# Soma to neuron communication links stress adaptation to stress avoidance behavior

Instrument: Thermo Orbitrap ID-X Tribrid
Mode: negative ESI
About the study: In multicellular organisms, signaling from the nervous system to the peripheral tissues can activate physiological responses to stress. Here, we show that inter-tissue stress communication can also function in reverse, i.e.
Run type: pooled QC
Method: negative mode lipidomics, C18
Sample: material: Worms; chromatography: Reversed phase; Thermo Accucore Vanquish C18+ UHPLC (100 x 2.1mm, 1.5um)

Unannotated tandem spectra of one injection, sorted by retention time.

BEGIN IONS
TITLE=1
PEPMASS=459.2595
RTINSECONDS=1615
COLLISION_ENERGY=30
59.0139 100
62.9595 34
66.9035 38
76.0050 34
238.8855 34
271.9713 35
336.6769 36
351.7666 39
END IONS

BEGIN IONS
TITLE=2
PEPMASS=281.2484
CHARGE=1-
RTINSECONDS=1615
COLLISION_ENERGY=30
281.1413 1
281.1834 1
281.2486 100
281.3306 1
END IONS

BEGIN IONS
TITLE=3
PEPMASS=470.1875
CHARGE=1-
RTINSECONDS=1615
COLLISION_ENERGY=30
61.9883 100
97.8751 23
109.0245 27
131.1051 27
END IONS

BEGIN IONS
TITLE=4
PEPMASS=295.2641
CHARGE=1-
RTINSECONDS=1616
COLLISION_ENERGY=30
132.1637 17
295.2654 100
END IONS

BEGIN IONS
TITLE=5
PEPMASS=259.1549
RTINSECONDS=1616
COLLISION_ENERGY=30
57.0346 33
59.0138 96
87.0088 100
172.7884 27
259.1529 56
END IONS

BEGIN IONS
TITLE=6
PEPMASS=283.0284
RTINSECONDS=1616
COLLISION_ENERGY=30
76.0276 15
83.0500 16
99.0449 17
201.0247 100
END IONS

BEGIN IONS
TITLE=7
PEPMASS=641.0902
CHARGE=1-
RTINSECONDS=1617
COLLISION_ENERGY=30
91.0059 43
91.0558 44
94.9974 100
100.9335 62
110.9014 48
173.0257 53
405.6740 41
END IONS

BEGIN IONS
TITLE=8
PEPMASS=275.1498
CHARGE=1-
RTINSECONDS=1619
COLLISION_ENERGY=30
57.0347 30
59.0139 57
98.4013 32
107.6815 32
117.7679 27
232.5201 33
275.1517 100
END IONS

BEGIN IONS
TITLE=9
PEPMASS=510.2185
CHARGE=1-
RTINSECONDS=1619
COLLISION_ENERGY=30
61.9882 100
106.5466 17
168.2843 21
460.1588 19
END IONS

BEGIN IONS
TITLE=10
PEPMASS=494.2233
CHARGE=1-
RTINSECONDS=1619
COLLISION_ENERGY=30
61.9883 100
111.0250 18
192.8472 17
295.6863 17
END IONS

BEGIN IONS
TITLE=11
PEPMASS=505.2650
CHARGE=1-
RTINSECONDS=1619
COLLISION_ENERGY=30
89.0644 65
97.0664 68
100.9337 100
392.1335 61
392.1985 64
462.6970 79
490.8881 74
END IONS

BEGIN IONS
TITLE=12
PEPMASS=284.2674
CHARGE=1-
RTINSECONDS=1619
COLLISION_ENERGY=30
81.6281 10
121.0300 12
184.3139 10
202.0283 14
284.2674 100
END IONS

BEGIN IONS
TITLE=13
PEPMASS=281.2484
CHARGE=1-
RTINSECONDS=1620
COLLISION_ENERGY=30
87.0085 1
281.2486 100
END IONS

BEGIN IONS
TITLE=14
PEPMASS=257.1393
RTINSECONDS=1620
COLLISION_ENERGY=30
55.9887 33
57.0345 41
59.0140 55
153.0923 33
221.1646 32
257.1412 100
END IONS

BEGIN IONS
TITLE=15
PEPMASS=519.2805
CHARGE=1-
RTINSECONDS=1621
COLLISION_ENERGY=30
59.0137 100
75.7194 70
86.2235 68
97.0652 73
100.9338 73
107.2695 69
111.6715 65
END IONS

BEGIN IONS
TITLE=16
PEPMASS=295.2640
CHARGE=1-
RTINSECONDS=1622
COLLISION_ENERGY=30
50.9323 13
270.1082 12
295.2635 100
END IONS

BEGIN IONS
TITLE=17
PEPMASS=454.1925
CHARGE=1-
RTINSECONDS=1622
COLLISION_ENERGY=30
61.9882 100
79.6477 20
80.0350 21
96.4280 19
143.6248 20
222.0525 19
266.6393 20
END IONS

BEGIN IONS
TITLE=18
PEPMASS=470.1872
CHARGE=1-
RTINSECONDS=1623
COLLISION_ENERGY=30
51.6138 23
56.0693 19
61.9883 100
75.1892 20
88.9996 19
127.7225 19
END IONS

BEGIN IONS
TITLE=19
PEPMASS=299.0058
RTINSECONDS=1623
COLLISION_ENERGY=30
51.9315 11
59.0137 25
192.9691 11
217.0026 100
END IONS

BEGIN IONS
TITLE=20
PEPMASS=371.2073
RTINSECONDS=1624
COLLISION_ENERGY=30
59.0137 100
70.9836 49
87.0090 59
165.2003 55
192.8630 52
371.2108 82
END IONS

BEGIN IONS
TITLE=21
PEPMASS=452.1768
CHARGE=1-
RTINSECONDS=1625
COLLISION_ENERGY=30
60.6553 24
60.9358 20
61.9883 100
65.6863 25
87.0234 22
251.5141 21
307.4109 25
END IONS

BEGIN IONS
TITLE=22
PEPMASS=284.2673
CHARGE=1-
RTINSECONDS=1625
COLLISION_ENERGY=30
51.0867 9
57.3094 8
73.1911 8
202.0313 10
284.2676 100
END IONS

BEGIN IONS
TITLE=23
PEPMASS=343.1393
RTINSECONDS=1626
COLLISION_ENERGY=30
59.0138 100
139.0773 37
157.9526 31
253.1351 33
343.1361 53
END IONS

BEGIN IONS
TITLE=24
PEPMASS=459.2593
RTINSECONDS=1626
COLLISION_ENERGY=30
63.0551 100
68.6824 74
145.0733 75
166.4610 79
186.8138 77
210.6494 78
END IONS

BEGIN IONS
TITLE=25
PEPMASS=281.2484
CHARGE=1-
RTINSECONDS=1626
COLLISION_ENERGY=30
281.1410 1
281.1830 1
281.2486 100
281.3118 1
281.3304 1
END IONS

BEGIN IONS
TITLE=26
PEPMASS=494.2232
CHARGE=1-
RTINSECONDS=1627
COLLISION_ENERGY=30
61.9882 100
81.1336 21
129.9261 25
438.5002 23
END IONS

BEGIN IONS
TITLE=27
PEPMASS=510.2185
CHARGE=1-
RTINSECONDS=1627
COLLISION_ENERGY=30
61.9882 100
84.0537 21
119.8987 20
164.9576 19
282.8451 20
END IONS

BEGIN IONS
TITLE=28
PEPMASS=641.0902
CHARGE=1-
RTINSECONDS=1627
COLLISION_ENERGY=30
94.9973 98
100.9334 100
158.9761 91
161.9945 54
221.0752 54
245.0041 62
END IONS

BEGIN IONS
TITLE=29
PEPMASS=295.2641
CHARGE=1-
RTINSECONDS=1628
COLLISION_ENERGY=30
60.5256 12
83.7425 11
93.9388 10
121.6977 13
123.3277 11
147.4781 13
295.2636 100
END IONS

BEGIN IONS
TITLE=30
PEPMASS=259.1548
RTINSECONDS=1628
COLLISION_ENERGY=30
59.0138 65
87.0085 100
99.0449 30
143.0714 28
259.1521 51
END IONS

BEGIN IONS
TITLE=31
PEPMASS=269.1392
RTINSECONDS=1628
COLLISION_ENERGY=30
200.1343 100
END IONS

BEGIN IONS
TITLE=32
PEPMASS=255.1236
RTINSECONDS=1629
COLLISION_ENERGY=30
173.0448 100
255.1213 82
END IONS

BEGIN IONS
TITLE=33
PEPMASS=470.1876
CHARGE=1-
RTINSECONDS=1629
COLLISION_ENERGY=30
54.9900 23
61.9883 100
79.0527 26
277.1468 27
277.1871 25
467.0612 26
END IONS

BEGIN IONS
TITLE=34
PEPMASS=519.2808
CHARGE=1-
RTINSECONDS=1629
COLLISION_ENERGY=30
59.0138 100
61.9885 65
158.9757 60
179.8774 55
END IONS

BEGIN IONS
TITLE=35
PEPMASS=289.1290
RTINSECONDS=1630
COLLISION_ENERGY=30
59.0139 100
289.1317 21
END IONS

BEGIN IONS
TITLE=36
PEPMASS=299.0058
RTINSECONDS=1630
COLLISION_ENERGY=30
59.0139 33
87.0091 17
126.8593 12
217.0031 100
END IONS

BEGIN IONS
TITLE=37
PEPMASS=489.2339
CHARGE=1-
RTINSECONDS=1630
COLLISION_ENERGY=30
59.0140 97
87.0088 99
100.9338 100
202.1814 85
470.8249 87
END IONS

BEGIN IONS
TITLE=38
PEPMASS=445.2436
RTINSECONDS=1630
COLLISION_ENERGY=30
59.0137 100
78.0841 31
97.0660 36
119.8416 32
143.8542 28
282.7538 32
445.2441 40
END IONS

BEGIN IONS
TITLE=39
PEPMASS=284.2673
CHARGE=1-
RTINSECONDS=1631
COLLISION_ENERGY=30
59.0138 12
139.0662 8
151.0721 8
284.2679 100
END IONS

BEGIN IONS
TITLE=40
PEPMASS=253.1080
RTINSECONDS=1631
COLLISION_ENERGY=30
171.1033 28
209.1557 100
234.9403 27
END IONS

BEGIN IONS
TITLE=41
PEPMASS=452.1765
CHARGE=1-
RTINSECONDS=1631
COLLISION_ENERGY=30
54.2535 17
61.9882 100
68.0757 15
112.6624 18
182.5090 14
185.4080 15
END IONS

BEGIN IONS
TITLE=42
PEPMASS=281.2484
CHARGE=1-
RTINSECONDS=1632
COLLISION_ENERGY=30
281.1409 1
281.1830 1
281.2485 100
281.3308 1
END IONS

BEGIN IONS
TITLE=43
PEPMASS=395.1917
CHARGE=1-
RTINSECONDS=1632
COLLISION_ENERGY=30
61.9882 100
87.1406 62
89.8369 75
99.5245 83
100.1531 71
187.4353 71
END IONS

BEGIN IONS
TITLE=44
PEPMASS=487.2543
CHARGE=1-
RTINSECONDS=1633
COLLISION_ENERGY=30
59.0139 100
61.9883 88
100.9332 91
102.0543 83
269.9522 78
321.9066 87
END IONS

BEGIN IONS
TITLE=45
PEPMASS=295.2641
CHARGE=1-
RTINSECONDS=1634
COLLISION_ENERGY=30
51.0799 12
86.9009 10
169.8857 12
295.2643 100
END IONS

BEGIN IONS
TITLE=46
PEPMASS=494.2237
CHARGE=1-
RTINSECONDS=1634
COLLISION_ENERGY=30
61.9883 100
272.7091 24
407.0631 24
478.7496 21
END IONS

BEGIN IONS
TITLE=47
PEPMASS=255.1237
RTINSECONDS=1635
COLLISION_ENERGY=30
255.0845 1
255.1971 9
255.2326 100
255.2600 2
END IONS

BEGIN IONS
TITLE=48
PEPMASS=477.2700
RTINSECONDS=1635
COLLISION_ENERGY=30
57.0346 35
59.0138 100
61.9883 55
108.9339 29
153.8594 33
195.8242 28
253.7694 34
399.1339 32
END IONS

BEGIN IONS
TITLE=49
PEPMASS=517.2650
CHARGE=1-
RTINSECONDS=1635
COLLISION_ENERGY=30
57.8866 62
59.0138 76
61.9884 70
75.3154 58
100.9334 100
220.5143 58
END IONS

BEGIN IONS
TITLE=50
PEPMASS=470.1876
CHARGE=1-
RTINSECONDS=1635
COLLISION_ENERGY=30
61.9881 100
80.0970 20
187.1639 19
437.8074 23
END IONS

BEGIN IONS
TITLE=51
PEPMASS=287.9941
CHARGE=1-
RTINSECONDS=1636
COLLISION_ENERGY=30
59.0138 100
66.0492 8
175.8908 10
203.9721 10
227.9748 13
END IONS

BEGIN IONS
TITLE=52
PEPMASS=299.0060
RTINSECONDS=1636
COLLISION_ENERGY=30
58.8966 12
59.0138 21
217.0028 100
END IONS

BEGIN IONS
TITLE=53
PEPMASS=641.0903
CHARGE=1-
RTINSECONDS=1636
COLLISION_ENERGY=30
94.9976 83
100.9338 100
158.9763 53
173.0254 56
543.0469 61
END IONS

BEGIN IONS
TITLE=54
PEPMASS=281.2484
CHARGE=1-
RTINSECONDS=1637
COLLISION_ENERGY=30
281.1830 1
281.2485 100
281.3303 1
END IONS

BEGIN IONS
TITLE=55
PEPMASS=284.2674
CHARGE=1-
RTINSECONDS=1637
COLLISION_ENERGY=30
94.1487 9
202.0278 9
254.3537 9
284.2673 100
END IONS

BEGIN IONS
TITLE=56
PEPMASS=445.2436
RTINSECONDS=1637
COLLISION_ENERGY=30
59.0137 100
59.9498 30
113.0613 44
133.1756 34
334.4099 33
END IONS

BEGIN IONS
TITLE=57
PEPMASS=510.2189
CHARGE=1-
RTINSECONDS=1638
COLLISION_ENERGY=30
58.8105 17
61.9883 100
85.1916 19
106.3722 21
230.4161 20
232.0274 21
END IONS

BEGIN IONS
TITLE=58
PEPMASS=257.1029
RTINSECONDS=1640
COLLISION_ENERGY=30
87.0084 63
257.1060 100
END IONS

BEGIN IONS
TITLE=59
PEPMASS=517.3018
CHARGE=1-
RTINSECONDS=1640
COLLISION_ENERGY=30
59.0139 100
61.9885 91
144.9187 99
195.8559 83
276.2728 85
285.8280 86
END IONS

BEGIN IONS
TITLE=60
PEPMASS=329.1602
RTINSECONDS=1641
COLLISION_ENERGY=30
59.0139 100
87.0087 28
114.8783 25
END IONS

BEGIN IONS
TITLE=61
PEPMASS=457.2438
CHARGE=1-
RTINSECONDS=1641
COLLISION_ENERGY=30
59.0138 100
79.7838 37
80.8492 41
94.1666 37
99.1392 38
209.6031 41
218.5778 44
434.0809 44
END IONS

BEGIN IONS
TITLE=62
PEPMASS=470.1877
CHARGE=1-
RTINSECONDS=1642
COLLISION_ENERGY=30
51.9684 29
61.9883 100
134.5244 28
146.8726 31
END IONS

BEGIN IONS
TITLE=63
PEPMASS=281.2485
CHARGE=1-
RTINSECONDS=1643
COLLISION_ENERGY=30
281.1407 1
281.1829 1
281.2485 100
281.3304 1
END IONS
